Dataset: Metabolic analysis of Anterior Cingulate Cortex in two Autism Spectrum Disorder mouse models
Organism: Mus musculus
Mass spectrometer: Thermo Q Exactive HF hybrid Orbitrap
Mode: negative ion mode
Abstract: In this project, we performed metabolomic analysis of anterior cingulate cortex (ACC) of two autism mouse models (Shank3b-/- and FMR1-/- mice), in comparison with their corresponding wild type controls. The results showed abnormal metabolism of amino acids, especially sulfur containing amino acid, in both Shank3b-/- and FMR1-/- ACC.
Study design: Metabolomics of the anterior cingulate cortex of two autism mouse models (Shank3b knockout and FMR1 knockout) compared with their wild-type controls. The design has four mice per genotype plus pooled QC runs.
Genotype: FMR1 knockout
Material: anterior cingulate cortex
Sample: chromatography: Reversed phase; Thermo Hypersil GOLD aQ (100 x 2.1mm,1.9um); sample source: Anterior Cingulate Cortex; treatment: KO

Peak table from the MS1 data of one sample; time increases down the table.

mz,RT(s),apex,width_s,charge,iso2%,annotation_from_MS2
116.9216,667,2.0e6,1,-,-,
115.9211,668,2.1e7,88,-,-,
116.9289,669,1.3e7,46,-,-,
116.9289,679,1.3e7,30,-,-,
143.1081,679,3.7e6,4,1,-,
351.2184,680,1.2e6,4,1,-,
160.9360,688,8.8e6,177,-,-,
130.9446,688,2.4e6,71,-,-,
315.1972,688,2.0e6,4,1,2,
351.2184,689,2.7e6,4,1,-,
333.2080,689,1.8e6,4,1,-,
353.2341,691,5.2e6,4,1,3,
239.0679,699,3.2e6,4,1,-,C10H11N2O5-
236.1059,713,2.2e6,3,1,-,
293.1766,714,5.8e6,4,1,2,
221.1553,714,1.1e6,4,1,-,
118.9246,718,1.6e6,13,-,-,
374.2456,719,3.6e7,4,1,3,C21H32N3O3-
160.9360,719,9.4e6,2,-,-,
434.2670,719,5.8e6,4,1,5,
130.9446,719,4.2e6,35,-,-,
142.9254,719,3.5e6,347,-,-,
204.9428,719,1.8e6,344,-,-,
160.9360,723,9.5e6,6,-,-,
445.1874,725,4.9e7,5,1,5,
216.8543,725,4.8e6,130,-,-,
431.1721,725,1.2e6,5,1,5,
134.8951,725,2.9e6,253,-,-,
159.9396,725,2.4e6,568,-,-,
157.1238,728,3.1e7,4,1,-,
230.9392,730,1.2e6,152,-,-,
223.0289,733,5.4e6,4,-,-,
239.0602,733,2.6e6,4,-,-,C8H15O6S-
116.9289,735,1.4e7,162,-,-,
174.9516,735,1.6e6,34,-,-,
232.0473,735,1.8e6,14,-,-,
885.6140,738,1.2e6,2,-,-,
115.9211,738,3.5e7,92,1,3,
218.0317,738,7.7e6,17,-,-,
219.0280,738,6.3e6,17,-,-,
158.9396,738,4.3e6,14,-,-,
132.9239,738,2.9e6,9,-,-,
113.9266,738,1.5e6,41,-,-,
217.0353,739,3.6e6,21,-,-,
100.9340,739,2.9e6,33,-,-,
233.0436,740,1.4e6,14,-,-,
230.9392,745,1.2e6,104,-,-,
417.2295,758,1.4e6,4,1,4,C24H33O6-
473.2189,761,1.9e7,4,1,5,C26H33O8-
160.9360,763,8.8e6,22,-,-,
179.1082,764,3.0e6,7,1,-,
171.1395,765,9.6e6,4,1,-,
160.9360,768,7.5e6,5,-,-,
235.1708,768,4.9e6,4,1,1,
350.8976,769,1.4e6,4,1,46,
279.1972,770,1.0e7,4,1,2,FA 17:3;O; C17H28O3 [M-H]-
257.1764,770,2.4e6,4,1,-,
160.9360,774,7.6e6,6,-,-,
313.2393,774,6.1e6,4,1,2,C18H33O4-
335.2235,774,1.2e6,5,1,-,
262.0387,777,3.7e6,200,-,-,
221.0236,778,1.3e6,225,-,-,
160.9360,779,7.4e6,1,-,-,
220.0273,780,1.7e6,215,-,-,
277.1451,780,1.3e6,3,1,-,C16H21O4-
269.2129,781,4.4e6,4,1,2,
282.2082,781,2.5e6,16,1,-,
160.9360,781,7.6e6,29,-,-,
315.2549,783,2.1e6,3,1,2,
204.9428,786,1.7e6,121,-,-,
313.0794,790,1.2e6,4,-,-,
261.0423,790,2.1e6,204,-,-,
306.0459,791,1.8e6,118,-,-,
271.2286,792,2.1e6,5,1,-,
269.2129,793,1.5e6,4,1,-,
315.2549,794,3.1e6,4,1,2,
263.0351,794,2.5e6,191,-,-,
185.1552,796,4.5e6,4,1,-,
233.1553,796,3.8e6,4,1,2,
305.0496,796,1.2e6,117,-,-,
293.2131,797,1.2e6,3,1,-,
217.8545,797,1.2e6,119,-,-,
269.2129,800,2.2e6,4,1,-,C16H29O3-
241.1816,800,1.2e6,3,1,-,
317.2131,801,2.3e6,3,1,2,
295.2286,803,7.2e6,4,1,2,
216.8543,803,5.5e6,117,-,-,
243.1971,806,1.4e6,3,1,-,
343.2286,807,2.6e6,11,1,3,
269.2129,809,2.3e6,4,1,-,C16H29O3-
160.9360,810,7.6e6,17,-,-,
250.1455,816,1.2e7,3,1,1,
319.2285,816,3.2e7,4,1,3,FA 20:4;O; C20H32O3 [M-H]-
356.2814,817,2.8e6,7,1,3,
271.2285,817,1.8e6,4,1,-,
249.1865,817,2.3e6,6,1,-,C16H25O2-
295.2286,818,5.6e6,5,1,2,C18H31O3-
269.2128,818,3.7e6,4,1,-,
199.1709,820,8.5e7,3,1,1,
265.1485,820,6.1e7,3,1,4,
365.0738,820,5.7e6,3,1,4,
297.1537,821,1.1e7,5,1,4,
243.1971,821,1.8e6,4,1,-,
397.0790,821,1.2e6,4,1,-,
237.1866,822,2.3e6,4,1,-,
297.2441,823,1.2e7,5,1,2,
271.2285,825,2.0e6,5,1,-,
269.2129,829,7.0e6,5,1,-,C16H29O3-
317.2130,833,1.8e6,4,1,-,
319.2287,833,3.8e6,4,1,-,
205.1604,835,9.6e6,4,1,-,
225.1866,835,5.1e6,8,1,-,
271.2285,836,4.4e6,4,1,2,C16H31O3-
249.1865,836,2.3e6,4,1,-,
309.1747,836,3.1e7,4,1,2,
409.1004,836,2.2e6,4,1,-,
299.2598,837,4.0e6,4,1,-,
500.2350,839,2.4e6,5,1,-,
311.1693,840,6.8e7,5,1,4,
411.0949,840,7.6e6,5,1,5,
343.2286,840,1.4e6,4,1,-,
297.2442,841,1.1e7,4,1,2,C18H33O3-
213.1866,842,1.0e7,4,1,-,
323.1720,842,1.3e6,16,1,-,
353.2011,843,2.4e7,5,1,4,
269.2128,843,1.1e7,5,1,-,C16H29O3-
453.1267,844,1.6e6,5,1,-,
295.2286,845,4.5e6,5,1,-,
275.2021,845,1.5e6,6,1,-,
397.2273,848,1.6e7,4,1,3,
271.2285,848,6.6e6,4,1,-,C16H31O3-
497.1543,848,1.3e6,5,-,-,
441.2539,850,8.9e6,4,1,4,
251.2022,850,3.4e6,5,1,-,
385.3078,851,4.9e6,6,1,4,
485.2802,852,4.9e6,5,1,-,
529.3063,853,2.7e6,4,1,-,C24H49O10S-
223.0289,853,1.4e6,5,-,-,
573.3327,854,1.6e6,5,1,-,
299.2023,854,1.4e6,5,-,-,
239.2022,856,6.2e6,6,1,-,
325.1848,857,9.7e7,6,1,4,C18H29O3S-
425.1106,857,1.2e7,6,1,6,
295.2284,857,1.0e7,5,1,-,C18H31O3-
293.1799,858,3.0e7,5,1,4,C14H29O4S-
393.1052,858,2.6e6,5,1,-,
297.2441,859,6.7e6,6,1,-,
434.2380,859,2.0e6,4,1,-,
643.2905,859,1.2e6,5,1,-,
271.2284,860,1.3e7,5,1,-,
411.3237,860,3.6e6,5,1,-,
341.1797,860,1.4e6,5,1,-,
227.2020,860,1.7e8,4,1,1,
568.2688,860,1.1e8,4,1,6,
619.2902,860,2.6e7,5,1,8,
410.2379,860,2.5e7,4,1,4,
219.1759,860,1.2e7,7,1,-,
325.2177,860,7.2e6,4,1,-,
685.2093,860,4.6e6,5,1,14,
549.4025,860,3.2e6,4,1,12,
684.2107,860,2.8e6,4,-,-,
510.1632,860,2.6e6,4,1,7,
590.2514,860,2.4e6,5,1,9,
142.0677,860,1.3e6,4,-,-,
301.2179,861,3.2e7,4,1,2,C20H29O2-
555.2739,861,1.5e7,4,1,5,
544.2691,862,2.9e6,5,1,-,
277.2179,863,2.9e7,5,1,2,
531.2741,863,5.3e6,4,1,6,
552.3319,865,3.2e6,6,1,6,
507.2743,865,1.4e6,5,1,-,
360.2550,865,1.2e6,5,-,-,
265.2178,866,1.4e6,5,1,-,
524.2790,867,7.5e7,6,1,5,
399.1704,867,7.9e6,13,1,10,
459.1919,867,3.4e6,15,1,12,
343.1409,867,2.2e6,29,1,-,
500.2794,869,3.3e7,6,1,4,
297.2441,870,1.6e7,5,1,2,C18H33O3-
626.3479,870,1.4e7,6,1,8,
253.2177,871,3.9e8,5,1,1,
337.2061,871,1.5e7,4,1,-,
575.4180,871,8.7e6,5,1,12,
335.2209,871,1.7e6,5,-,-,
299.2599,871,1.3e6,5,-,-,
589.4339,871,1.2e6,5,1,9,
359.2420,871,1.2e6,5,-,-,
602.3477,871,1.7e7,4,1,7,
439.1262,871,7.4e6,5,1,-,
307.2285,871,5.8e6,4,1,-,
437.1317,871,1.2e6,4,-,-,
339.2005,872,9.2e7,4,1,4,
342.2658,872,1.6e6,4,-,-,
301.2179,872,1.2e6,4,-,-,
571.2899,873,1.2e7,4,1,7,LPI 16:0; C25H49O12P [M-H]-
362.2380,873,2.5e6,4,-,-,
413.1862,874,3.7e6,24,1,-,
870.5676,874,3.3e6,4,1,-,
503.1960,874,1.6e6,4,-,-,
504.1950,874,1.5e6,4,1,-,
327.2331,875,2.5e9,4,1,3,
649.4343,875,6.8e7,4,1,15,
655.4750,875,2.8e7,3,1,14,
283.2437,875,2.5e7,4,1,-,C21H31-
433.2581,875,1.3e7,4,1,-,
677.4568,875,7.0e6,4,1,12,
663.4499,875,6.8e6,4,1,16,
432.2619,875,5.6e6,4,-,-,
409.2365,875,5.1e6,4,1,-,
693.4418,875,4.7e6,4,1,20,
427.1590,875,4.6e6,6,1,-,
578.3473,875,2.3e6,4,-,-,
875.6457,875,1.8e6,4,1,-,
707.4572,875,1.6e6,4,1,-,
229.1967,875,1.4e6,4,-,-,
1040.6357,875,1.4e6,3,-,-,
741.4267,875,1.3e6,4,1,-,
692.4446,875,1.2e6,4,-,-,
347.2593,876,1.8e6,4,-,-,
846.5671,876,1.5e6,5,1,-,
329.0344,876,1.3e6,4,-,-,
631.4750,877,1.7e7,3,1,11,
381.2324,877,9.6e6,3,1,-,
653.4581,877,5.4e6,3,1,-,
483.2739,877,5.0e6,4,1,-,
304.1350,877,2.9e6,5,-,-,
522.2850,877,2.3e6,5,-,-,C24H45NO9P-
223.0288,877,1.1e6,4,-,-,
241.2178,877,2.5e7,4,1,-,
509.2895,877,4.6e6,5,1,-,
570.2853,877,2.2e6,3,-,-,
822.5689,877,1.3e6,2,-,-,
408.2615,878,5.1e6,7,-,-,
305.0781,878,3.2e6,5,-,-,
301.4039,878,3.2e6,5,-,-,
669.4419,878,5.6e6,7,1,17,
304.8386,878,2.8e6,7,-,-,
301.6398,878,2.8e6,6,-,-,
423.2749,878,1.2e6,5,-,-,
303.2329,879,5.0e9,4,1,2,
607.4746,879,4.9e7,4,1,11,
629.4573,879,1.4e7,4,1,-,
403.1593,879,9.0e6,4,1,-,
259.2432,879,6.7e6,4,1,-,
385.2364,879,6.5e6,6,1,-,
305.0841,879,5.6e6,7,-,-,
968.6357,879,4.1e6,4,1,25,
302.2890,879,3.7e6,3,-,-,
851.6463,879,3.0e6,5,1,29,
479.1959,879,2.4e6,5,-,-,
436.2545,879,2.3e6,4,-,-,
437.2510,879,2.1e6,3,-,-,
717.4273,879,2.0e6,3,1,-,
668.4449,879,1.9e6,4,-,-,
480.1946,879,1.8e6,6,-,-,
929.6238,879,1.8e6,5,1,-,
724.4169,879,1.4e6,4,1,-,
523.2191,879,1.4e6,4,1,-,
302.3951,879,1.4e6,3,-,-,
625.4339,880,1.4e8,5,1,15,
485.2837,880,2.0e7,4,1,7,
639.4499,880,1.2e7,6,1,15,
409.2581,880,9.4e6,7,1,-,
304.1449,880,7.6e6,5,1,-,
798.5680,880,5.1e6,4,1,-,
967.6359,880,2.2e6,3,-,-,
301.3938,880,2.2e6,3,-,-,
478.2144,880,2.1e6,2,1,-,
285.2234,880,1.8e6,4,-,-,
156.3589,880,1.5e6,5,-,-,
522.2216,880,1.5e6,4,-,-,
723.4696,880,1.2e6,8,-,-,
357.1696,880,1.2e6,11,-,-,
697.4733,880,1.2e6,5,-,-,
421.1185,880,2.6e6,31,-,-,
683.4577,880,2.0e6,6,1,-,
583.4738,881,1.8e6,3,-,-,
723.4173,881,1.2e6,8,-,-,
425.2587,881,6.2e6,5,1,-,
605.4565,881,2.2e6,3,1,-,
299.2592,881,2.2e6,4,-,-,
502.2947,881,1.1e6,3,-,-,
279.2333,882,7.6e8,4,1,2,
381.2141,882,1.3e8,30,1,6,
321.1929,882,3.4e7,23,1,7,
601.4339,882,2.6e7,4,1,14,
597.3059,882,6.3e6,5,1,-,LPI 18:1; C27H51O12P [M-H]-
388.2539,882,4.7e6,6,1,-,
615.4491,882,3.3e6,3,1,-,
365.2002,882,2.5e6,6,1,98,
361.2363,882,2.3e6,4,-,-,
385.2579,882,1.8e6,4,-,-,
419.2281,882,1.6e6,13,-,-,
301.2182,882,1.4e6,4,-,-,
335.2088,883,1.7e7,9,1,7,
452.2792,883,4.5e6,5,1,-,LPE 16:0; C21H44NO7P [M-H]-
379.2156,883,3.3e6,7,1,-,
393.2315,883,2.4e6,7,-,-,
427.2016,883,1.6e6,5,-,-,
305.2492,884,7.9e6,4,1,-,
469.2853,884,3.1e6,4,-,-,
123.0123,884,1.8e6,7,-,-,
278.2493,884,1.2e6,5,-,-,
509.2896,885,9.0e6,6,1,5,
522.2848,885,6.5e6,6,1,-,LPS 18:1; C24H46NO9P [M-H]-
489.2786,885,2.3e6,6,1,-,
513.3115,885,1.3e6,6,1,-,
329.2492,887,5.5e7,5,1,3,C22H33O2-
267.2336,887,4.4e7,5,1,1,
554.3472,887,5.6e7,6,1,6,
480.3111,887,4.3e6,5,1,-,
409.2362,887,3.6e6,5,1,-,
572.3007,887,2.2e6,6,1,7,
570.3425,887,1.8e6,6,1,-,
540.3318,887,1.5e6,6,1,-,
160.9360,888,4.4e6,10,-,-,
343.1410,888,1.7e6,6,1,-,
142.9254,888,1.4e6,10,-,-,
216.8543,888,1.3e6,11,-,-,
159.9396,888,1.1e6,10,-,-,
478.2951,889,8.2e6,5,1,-,
321.2110,889,3.3e6,5,1,-,
473.2837,891,6.6e6,5,1,6,C28H42O4P-
750.5675,891,4.1e6,4,1,12,
528.3106,892,2.5e6,5,1,-,
299.2600,892,1.6e6,5,1,-,
834.5321,893,1.4e6,30,-,-,PS 40:6; C46H78NO10P [M-H]-
302.2926,893,1.2e6,7,-,-,
305.2491,893,2.2e8,5,1,2,C20H33O2-
253.8142,893,2.1e6,5,-,-,
641.4651,893,1.8e6,3,1,-,
431.1958,893,1.6e6,6,-,-,
309.2423,893,1.4e6,7,-,-,
511.4742,894,6.4e6,3,1,7,
317.2507,894,6.2e6,6,1,10,
533.4561,894,4.5e6,4,1,-,C32H62NaO4-
254.0028,894,3.3e6,4,-,-,
256.4720,894,3.1e6,4,-,-,
256.6586,894,2.1e6,3,-,-,
256.6650,894,1.1e6,5,-,-,
255.2329,894,2.1e9,5,1,1,
591.4494,894,1.8e7,5,1,12,
361.2578,894,5.0e6,5,1,-,
543.4633,894,3.4e6,5,1,-,
360.2614,894,2.5e6,5,-,-,
577.4335,894,2.0e6,6,1,12,
253.8199,894,1.8e6,3,-,-,
432.1937,894,1.7e6,6,1,-,
316.2553,894,1.5e6,5,-,-,
649.4737,894,1.3e6,4,1,-,
881.6230,894,1.2e6,4,1,29,
776.5833,894,9.4e6,4,1,15,
337.2367,894,5.2e6,6,1,-,
803.6467,894,2.8e6,5,1,30,
397.2262,894,1.4e6,20,-,-,
256.1657,895,2.3e6,2,-,-,
580.3631,895,2.8e7,6,1,7,C28H55NO9P-
506.3260,895,2.0e6,4,1,-,
435.2528,896,1.8e6,5,1,-,
596.3581,896,1.1e6,5,-,-,
802.5991,898,2.1e6,5,1,-,
395.2297,899,2.6e7,21,1,2,C18H35O9-
355.2647,899,8.2e6,5,1,-,
453.2542,899,1.7e6,56,-,-,
617.4652,900,1.5e7,6,1,13,
389.2918,900,1.4e6,5,1,-,
280.2648,900,3.4e6,7,-,-,
603.4497,900,1.5e6,6,-,-,
387.2733,901,4.5e6,8,-,-,
386.2770,901,2.3e6,8,-,-,
219.0277,901,2.1e6,6,-,-,
262.0389,901,2.1e6,5,-,-,
279.6163,901,1.8e6,5,-,-,
907.6376,901,1.7e6,6,1,26,
414.2691,901,1.5e6,3,-,-,
902.6810,901,1.4e6,5,1,35,
281.2485,901,2.5e9,6,1,2,
563.5055,901,1.6e7,5,1,10,
585.4875,901,7.1e6,5,1,9,C36H66NaO4-
381.1744,901,7.0e6,3,1,-,
363.2525,901,5.1e6,8,1,-,
343.2666,901,4.3e6,6,1,12,
829.6626,901,2.9e6,6,1,23,
282.8974,901,2.4e6,5,-,-,
415.2653,901,2.0e6,3,-,-,
335.2570,901,1.8e6,8,-,-,
458.2096,901,1.6e6,7,1,-,
462.3006,901,1.1e6,6,1,-,C23H46NO6P [M-H]-
457.2116,902,1.5e6,8,-,-,
365.2380,902,1.2e6,5,-,-,
279.6072,903,1.4e6,7,-,-,
282.9047,903,1.4e6,7,-,-,
569.4792,903,1.7e6,8,1,-,
635.5035,903,1.2e6,4,-,-,
471.2102,903,1.2e6,11,-,-,
331.2647,904,2.6e8,5,1,3,
599.3217,904,4.3e6,5,1,8,LPI 18:0; C27H53O12P [M-H]-
270.2525,905,1.6e6,9,1,-,
437.2895,905,1.4e6,4,-,-,
347.2436,905,1.3e6,36,-,-,
